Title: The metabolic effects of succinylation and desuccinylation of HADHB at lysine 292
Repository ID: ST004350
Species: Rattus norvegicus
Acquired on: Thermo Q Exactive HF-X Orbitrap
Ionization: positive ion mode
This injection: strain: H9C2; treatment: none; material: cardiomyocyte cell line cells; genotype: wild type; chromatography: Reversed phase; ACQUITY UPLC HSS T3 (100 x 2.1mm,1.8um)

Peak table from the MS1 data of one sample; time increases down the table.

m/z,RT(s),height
83.061,434,2.7e6
530.408,434,2.2e6
573.440,434,1.2e6
368.353,434,1.0e6
860.672,435,5.9e6
440.429,435,1.2e6
491.346,435,1.2e6
593.366,435,1.0e6
402.259,435,9.6e5
701.563,435,9.1e5
124.087,436,5.7e6
862.666,436,1.0e6
355.315,436,9.0e5
865.625,437,3.8e6
419.259,437,2.1e6
664.610,437,1.1e6
861.675,437,2.9e6
735.566,437,2.6e6
754.535,437,1.4e6
417.377,437,1.3e6
774.597,437,1.2e6
881.590,437,1.2e6
500.403,437,1.2e6
794.600,437,1.1e6
767.573,437,9.3e5
523.300,438,3.1e6
744.589,438,1.2e6
763.605,438,1.1e6
810.600,439,3.4e6
759.566,439,3.1e6
731.599,439,1.2e6
394.319,439,1.1e6
747.563,439,1.1e6
725.551,439,8.9e5
821.599,440,7.6e6
837.563,440,2.5e6
820.600,440,2.5e6
707.544,440,1.3e6
604.443,440,1.3e6
776.567,440,6.0e6
